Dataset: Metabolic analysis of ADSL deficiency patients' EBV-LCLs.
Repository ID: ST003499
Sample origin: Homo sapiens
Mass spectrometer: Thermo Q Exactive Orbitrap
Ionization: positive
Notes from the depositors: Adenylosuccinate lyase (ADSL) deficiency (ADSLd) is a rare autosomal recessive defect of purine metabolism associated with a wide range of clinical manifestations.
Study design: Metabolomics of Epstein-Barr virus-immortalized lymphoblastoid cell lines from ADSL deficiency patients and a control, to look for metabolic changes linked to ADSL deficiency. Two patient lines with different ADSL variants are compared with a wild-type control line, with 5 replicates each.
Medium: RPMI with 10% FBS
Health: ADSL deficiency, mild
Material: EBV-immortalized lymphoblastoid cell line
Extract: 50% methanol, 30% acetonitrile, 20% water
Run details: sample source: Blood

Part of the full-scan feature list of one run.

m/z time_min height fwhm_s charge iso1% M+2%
168.102 12.30 8.9e4 43 - - -
283.175 12.30 8.5e4 100 - - -
260.128 12.30 7.1e4 16 - - -
438.842 12.32 5.1e5 32 - - -
416.860 12.32 2.7e5 25 - - -
452.394 12.32 1.2e5 115 - - -
279.686 12.32 7.4e4 16 - - -
191.066 12.34 1.3e5 10 - - -
188.958 12.34 1.1e5 54 - - -
357.934 12.34 7.7e4 18 - - -
212.127 12.36 1.4e5 10 - - -
185.092 12.36 1.3e5 223 - - -
126.074 12.36 1.1e5 112 - - -
414.897 12.36 7.8e4 25 - - -
104.110 12.38 3.7e5 18 - - -
104.118 12.38 2.7e5 11 - - -
94.065 12.38 1.4e5 356 - - -
220.118 12.38 9.8e4 226 - - -
580.782 12.38 9.1e4 14 - - -
104.079 12.40 1.5e5 5 - - -
165.091 12.40 8.7e4 20 - - -
223.096 12.40 8.0e4 68 - - -
243.134 12.40 7.8e4 25 - - -
116.107 12.40 7.4e4 11 - - -
250.988 12.42 1.9e5 63 - - -
140.071 12.42 1.3e5 110 - - -
154.086 12.42 1.3e5 169 - - -
264.159 12.42 8.7e4 103 - - -
265.143 12.42 7.1e4 25 - - -
115.087 12.42 7.1e4 28 - - -
123.055 12.44 6.5e5 153 - - -
358.876 12.44 2.5e5 44 - - -
353.920 12.44 1.1e5 38 - - -
225.148 12.44 8.4e4 88 - - -
200.092 12.44 7.4e4 61 - - -
112.076 12.47 9.0e4 264 - - -
199.180 12.47 8.0e4 30 - - -
155.118 12.47 7.5e4 31 - - -
104.113 12.49 2.0e5 10 - - -
391.284 12.49 1.8e5 406 - - -
104.078 12.49 1.8e5 10 - - -
275.934 12.49 1.1e5 43 - - -
273.037 12.49 1.0e5 5 - - -
824.096 12.49 1.0e5 26 - - -
584.089 12.51 8.6e5 11 1 25 -
338.902 12.51 2.1e5 50 - - -
104.097 12.51 1.7e5 16 - - -
151.032 12.51 1.3e5 400 - - -
482.806 12.51 9.9e4 44 - - -
155.107 12.51 9.5e4 72 - - -
534.855 12.51 9.2e4 38 - - -
96.044 12.51 7.5e4 63 - - -
422.036 12.53 5.5e5 9 - - -
405.009 12.53 4.1e5 11 - - -
706.512 12.53 2.3e5 29 - - -
589.044 12.53 2.0e5 9 - - -
436.879 12.53 1.4e5 50 - - -
238.092 12.53 8.9e4 11 - - -
639.124 12.53 8.5e4 14 - - -
72.081 12.53 7.4e4 9 - - -
228.123 12.55 1.5e5 165 - - -
267.159 12.55 1.2e5 67 - - -
414.884 12.55 8.3e4 35 - - -
291.130 12.57 8.0e5 9 - - -
705.939 12.57 4.5e5 21 - - -
618.574 12.57 1.4e5 18 - - -
237.196 12.57 7.5e4 78 - - -
496.421 12.57 7.5e4 35 - - -
617.823 12.59 8.7e5 10 2 40 -
177.051 12.59 2.9e5 9 - - -
134.045 12.59 2.4e5 9 - - -
288.253 12.59 8.9e4 62 - - -
617.948 12.61 7.5e5 24 - - -
706.655 12.61 1.5e5 19 - - -
617.697 12.63 2.5e5 25 - - -
705.795 12.63 1.6e5 25 1 52 -
823.595 12.63 1.6e5 24 - - -
168.066 12.63 1.1e5 77 - - -
706.082 12.65 5.4e5 26 - - -
706.369 12.65 4.3e5 20 - - -
364.065 12.65 2.3e5 13 - - -
618.449 12.65 2.0e5 28 - - -
619.822 12.65 7.3e4 18 - - -
240.925 12.68 3.6e5 62 - - -
620.196 12.68 8.2e4 14 - - -
193.134 12.70 1.4e5 151 - - -
180.102 12.70 1.1e5 320 - - -
235.169 12.70 7.3e4 59 - - -
85.051 12.70 7.2e4 71 - - -
260.197 12.72 2.7e5 13 - - -
478.835 12.72 1.5e5 35 - - -
823.427 12.72 1.2e5 16 - - -
210.170 12.72 1.1e5 196 - - -
212.078 12.72 8.0e4 13 - - -
124.076 12.74 8.8e4 87 - - -
620.072 12.74 8.3e4 5 - - -
618.199 12.76 5.9e5 25 - - -
706.226 12.76 4.6e5 24 - - -
283.154 12.76 7.2e4 47 - - -
484.277 12.78 1.5e5 10 - - -
374.107 12.78 1.4e5 10 - - -
823.929 12.78 9.9e4 30 - - -
150.128 12.78 8.4e4 55 - - -
214.107 12.78 7.2e4 97 - - -
262.907 12.80 6.3e5 110 - - -
375.115 12.80 6.1e5 9 - - -
823.761 12.80 1.2e5 30 - - -
556.838 12.80 9.1e4 36 - - -
139.098 12.80 8.3e4 19 - - -
140.082 12.80 8.2e4 28 - - -
211.133 12.80 7.1e4 25 - - -
360.884 12.82 2.5e5 43 - - -
458.861 12.82 2.1e5 35 - - -
619.947 12.82 1.6e5 11 - - -
452.843 12.82 9.0e4 28 - - -
277.103 12.84 3.8e5 9 - - -
122.071 12.84 2.3e5 25 - - -
380.858 12.84 2.0e5 43 - - -
258.663 12.84 1.8e5 13 - - -
144.048 12.84 1.4e5 23 - - -
500.817 12.84 1.0e5 33 - - -
241.144 12.84 7.5e4 34 - - -
422.036 12.86 5.9e5 18 - - -
520.332 12.86 8.8e4 62 - - -
405.009 12.88 2.4e5 16 - - -
426.991 12.88 1.3e5 19 - - -
480.843 12.88 1.3e5 49 - - -
600.801 12.88 7.1e4 11 - - -
382.866 12.91 2.3e5 88 - - -
744.082 12.91 9.7e4 11 - - -
252.159 12.91 8.9e4 139 - - -
242.139 12.91 7.1e4 35 - - -
103.087 12.95 7.2e4 36 - - -
723.932 12.97 2.1e5 21 - - -
205.155 12.97 1.4e5 16 - - -
618.942 12.97 1.3e5 13 - - -
300.892 12.97 7.5e4 28 - - -
251.175 12.99 1.1e5 229 - - -
844.753 13.01 1.7e5 19 - - -
218.102 13.01 1.2e5 112 - - -
169.097 13.01 1.0e5 145 - - -
242.158 13.01 9.0e4 24 - - -
184.133 13.01 8.7e4 49 - - -
117.102 13.01 7.9e4 23 - - -
98.060 13.01 7.7e4 36 - - -
126.091 13.01 7.4e4 87 - - -
155.107 13.01 7.2e4 14 - - -
98.984 13.03 3.8e5 11 - - -
307.083 13.03 2.1e5 10 - - -
176.092 13.03 1.9e5 401 - - -
832.253 13.03 9.8e4 14 - - -
143.107 13.03 7.2e4 43 - - -
212.085 13.05 5.2e5 44 - - -
710.794 13.05 3.8e5 23 - - -
613.159 13.05 3.1e5 15 - - -
525.030 13.05 2.6e5 18 - - -
134.118 13.05 1.3e5 24 - - -
704.075 13.05 1.1e5 10 - - -
262.051 13.05 9.8e4 24 - - -
211.108 13.05 9.5e4 60 - - -
235.154 13.05 9.1e4 169 - - -
168.102 13.05 7.4e4 170 - - -
570.999 13.07 3.1e5 26 1 35 -
215.094 13.07 2.0e5 33 - - -
844.585 13.07 1.8e5 33 - - -
206.102 13.07 1.4e5 97 - - -
203.103 13.07 1.3e5 317 - - -
703.788 13.07 9.9e4 10 - - -
168.069 13.07 9.4e4 39 - - -
238.038 13.07 8.2e4 6 - - -
164.136 13.07 7.3e4 76 - - -
621.068 13.09 7.6e5 20 1 19 -
529.988 13.09 4.1e5 18 - - -
844.418 13.09 2.4e5 13 - - -
707.787 13.09 1.1e5 38 - - -
701.926 13.09 1.0e5 9 - - -
617.696 13.09 9.7e4 10 - - -
78.881 13.09 9.1e4 30 - - -
701.498 13.09 8.4e4 11 - - -
115.087 13.09 7.9e4 28 - - -
827.755 13.11 7.5e5 33 1 74 -
212.087 13.11 5.5e5 35 - - -
212.127 13.11 3.2e5 16 - - -
212.065 13.11 2.1e5 14 - - -
196.080 13.11 2.0e5 34 - - -
724.217 13.11 2.0e5 28 - - -
170.081 13.11 1.9e5 384 - - -
156.102 13.11 1.5e5 377 - - -
342.202 13.11 1.5e5 33 - - -
212.062 13.11 1.4e5 25 - - -
529.970 13.11 1.4e5 11 - - -
212.078 13.11 1.4e5 16 - - -
159.076 13.11 1.2e5 145 - - -
707.503 13.11 9.5e4 21 - - -
128.107 13.11 8.3e4 96 - - -
212.115 13.11 7.6e4 9 - - -
304.212 13.11 7.3e4 103 - - -
621.820 13.14 6.3e5 23 - - -
240.142 13.14 2.9e5 407 - - -
212.109 13.14 1.4e5 30 - - -
229.118 13.14 1.1e5 91 - - -
204.123 13.14 1.1e5 209 - - -
212.011 13.14 1.1e5 39 - - -
247.129 13.14 1.1e5 203 - - -
86.096 13.14 7.8e4 30 - - -
162.984 13.14 7.1e4 19 - - -
746.098 13.16 3.5e5 10 1 36 -
831.752 13.16 2.5e5 15 3 88 -
315.158 13.16 2.5e5 56 - - -
829.091 13.16 2.0e5 29 - - -
711.932 13.16 1.9e5 16 1 67 -
723.788 13.16 1.7e5 25 - - -
844.919 13.16 1.2e5 16 - - -
177.087 13.16 8.1e4 158 - - -
212.106 13.18 4.1e5 26 - - -
270.148 13.18 1.5e5 72 - - -
844.252 13.18 1.1e5 26 - - -
423.183 13.18 1.1e5 24 - - -
699.785 13.18 1.1e5 10 - - -
232.118 13.18 1.0e5 376 - - -
240.171 13.18 8.5e4 25 - - -
712.076 13.20 4.1e5 9 - - -
404.025 13.20 3.6e5 14 - - -
831.919 13.20 2.0e5 28 - - -
444.032 13.20 1.2e5 8 - - -
703.501 13.20 1.1e5 15 - - -
834.413 13.20 8.6e4 11 - - -
174.112 13.22 1.3e5 373 - - -
707.932 13.22 1.2e5 13 - - -
78.897 13.22 8.4e4 31 - - -
621.945 13.24 3.2e5 14 - - -
623.318 13.24 2.3e5 13 - - -
215.102 13.24 1.2e5 77 - - -
268.104 13.24 1.1e5 91 - - -
280.164 13.24 9.9e4 396 - - -
164.921 13.24 9.6e4 20 - - -
262.898 13.24 9.6e4 20 - - -
206.140 13.24 7.3e4 19 - - -
142.939 13.26 1.1e5 13 - - -
155.082 13.26 1.0e5 121 - - -
559.158 13.26 9.3e4 23 - - -
89.060 13.26 7.7e4 15 - - -
175.144 13.28 3.3e5 14 - - -
112.051 13.28 2.3e5 43 - - -
137.059 13.28 1.3e5 18 - - -
190.050 13.28 1.2e5 371 - - -
164.057 13.28 1.2e5 15 - - -
263.087 13.28 1.0e5 8 - - -
830.755 13.30 2.9e5 32 2 83 -
724.074 13.30 1.9e5 28 - - -
623.693 13.30 1.5e5 20 - - -
712.362 13.32 4.9e5 21 - - -
712.219 13.32 4.0e5 34 - - -
270.181 13.32 1.6e5 68 - - -
249.072 13.32 1.3e5 8 - - -
830.588 13.35 1.6e5 24 - - -
623.066 13.35 1.2e5 18 - - -
706.080 13.35 1.1e5 9 - - -
212.078 13.35 9.2e4 15 - - -
166.064 13.35 8.0e4 13 - - -
712.792 13.37 1.7e5 23 - - -
480.843 13.37 7.8e4 15 - - -
623.569 13.39 1.9e5 25 - - -
248.097 13.39 1.4e5 37 - - -
712.506 13.41 3.2e5 38 - - -
830.922 13.41 2.0e5 25 - - -
831.586 13.41 1.8e5 14 - - -
306.181 13.41 9.0e4 66 - - -
328.998 13.41 8.1e4 14 - - -
112.039 13.41 7.4e4 134 - - -
300.892 13.43 8.2e4 41 - - -
623.443 13.47 2.5e5 15 - - -
713.076 13.47 8.8e4 22 - - -
537.166 13.47 8.1e4 16 - - -
430.071 13.47 7.3e4 56 - - -
231.134 13.49 8.9e4 134 - - -
221.139 13.49 7.5e4 28 - - -
284.889 13.51 1.8e5 113 - - -
162.112 13.51 1.0e5 85 - - -
246.110 13.53 1.2e5 40 - - -
623.193 13.56 1.9e5 45 - - -
831.421 13.56 1.3e5 42 - - -
131.082 13.56 1.2e5 356 - - -
302.147 13.56 7.1e4 27 - - -
714.643 13.58 1.3e5 42 - - -
310.009 13.58 7.9e4 10 - - -
831.090 13.60 2.1e5 29 - - -
103.087 13.60 2.0e5 20 - - -
399.145 13.60 1.7e5 33 - - -
618.074 13.60 8.6e4 10 - - -
290.161 13.60 8.0e4 30 - - -
372.187 13.60 7.8e4 64 - - -
261.121 13.62 5.1e5 158 - - -
98.984 13.62 3.3e5 8 - - -
714.810 13.62 1.5e5 10 - - -
156.077 13.62 1.4e5 69 - - -
606.084 13.62 1.1e5 10 - - -
380.337 13.62 7.8e4 34 - - -
92.071 13.62 7.4e4 117 - - -
712.648 13.64 2.3e5 22 - - -
139.050 13.64 1.6e5 27 - - -
212.063 13.64 1.1e5 25 - - -
779.518 13.64 1.0e5 20 - - -
340.884 13.64 8.2e4 46 - - -
268.154 13.64 8.1e4 32 - - -
164.128 13.66 8.3e5 17 - - -
714.726 13.66 1.7e5 9 - - -
217.118 13.66 1.3e5 141 - - -
128.082 13.66 8.0e4 22 - - -
118.091 13.66 8.0e4 38 - - -
404.848 13.66 7.7e4 47 - - -
208.128 13.66 7.6e4 65 - - -
444.032 13.73 2.3e5 27 - - -
205.155 13.73 9.8e4 17 - - -
182.118 13.73 7.5e4 18 - - -
714.476 13.75 1.8e5 14 - - -
187.108 13.75 1.6e5 266 - - -
206.140 13.75 7.9e4 60 - - -
832.086 13.77 1.1e5 8 - - -
297.916 13.77 9.3e4 113 - - -
192.123 13.77 7.7e4 23 - - -
123.092 13.77 7.4e4 68 - - -
214.107 13.77 7.1e4 16 - - -
484.976 13.79 2.0e5 20 - - -
173.081 13.79 1.2e5 167 - - -
506.958 13.79 8.0e4 15 - - -
388.189 13.81 1.9e5 20 - - -
829.090 13.81 8.2e4 17 - - -
502.002 13.83 4.0e5 25 - - -
244.079 13.83 8.5e4 125 - - -
198.124 13.85 1.3e5 161 - - -
139.050 13.87 1.2e5 10 - - -
161.128 13.90 2.4e5 11 - - -
191.164 13.90 9.1e4 90 - - -
216.066 13.92 3.3e5 148 - - -
161.079 13.92 2.8e5 29 - - -
714.559 13.92 1.4e5 25 - - -
212.091 13.94 5.6e5 24 - - -
275.104 13.94 1.7e5 70 - - -
424.102 13.94 9.5e4 8 - - -
250.038 13.94 8.5e4 11 - - -
242.908 13.94 7.1e4 13 - - -
445.165 13.96 8.2e4 55 - - -
537.166 13.98 7.1e4 149 - - -
214.647 14.00 1.3e5 14 - - -
252.159 14.02 7.4e4 57 - - -
118.090 14.02 7.3e4 17 - - -
185.129 14.06 5.0e5 13 2 27 -
139.050 14.06 1.4e5 8 - - -
214.069 14.06 8.1e4 38 - - -
211.108 14.08 8.5e4 135 - - -
264.159 14.11 9.1e4 263 - - -
357.249 14.13 4.2e5 14 - - -
298.187 14.13 3.2e5 13 - - -
598.068 14.13 7.9e4 5 - - -
623.192 14.15 1.5e5 9 - - -
306.871 14.15 1.1e5 112 - - -
520.333 14.17 9.6e4 295 - - -
341.880 14.17 8.2e4 117 - - -
220.925 14.19 8.9e4 121 - - -
118.090 14.19 7.7e4 32 - - -
193.095 14.21 1.6e5 124 - - -
98.984 14.23 4.0e5 42 - - -
179.128 14.23 3.5e5 14 - - -
405.200 14.26 2.2e5 140 - - -
205.118 14.28 9.1e4 285 - - -
283.175 14.28 8.1e4 117 - - -
118.082 14.28 8.0e4 146 - - -
260.197 14.28 7.3e4 8 - - -
111.067 14.30 1.7e5 304 - - -
243.158 14.32 3.1e5 15 2 33 -
139.050 14.32 1.4e5 18 - - -
217.950 14.34 1.7e5 169 - - -
290.161 14.34 7.3e4 66 - - -
483.992 14.36 9.1e4 37 - - -
164.930 14.45 7.0e5 206 - - -
115.087 14.47 4.3e5 15 - - -
186.912 14.47 2.3e5 194 - - -
239.932 14.47 1.9e5 164 - - -
204.922 14.47 1.4e5 169 - - -
181.097 14.47 7.5e4 32 - - -
138.091 14.47 7.3e4 27 - - -
150.128 14.49 7.6e4 200 - - -
831.091 14.51 7.6e4 10 - - -
200.128 14.53 1.2e5 168 - - -
621.068 14.55 1.7e5 18 - - -
199.132 14.55 9.7e4 22 - - -
169.097 14.55 9.6e4 242 - - -
123.092 14.55 7.1e4 13 - - -
621.695 14.57 2.2e5 10 - - -
319.898 14.57 9.9e4 91 - - -
186.124 14.60 1.6e5 20 - - -
212.063 14.60 1.2e5 11 - - -
105.954 14.60 8.4e4 275 - - -
212.109 14.60 8.1e4 105 - - -
98.984 14.62 4.1e5 27 - - -
87.092 14.62 3.8e5 84 - - -
156.138 14.62 1.5e5 398 - - -
183.110 14.62 1.2e5 14 - - -
72.081 14.62 9.3e4 187 - - -
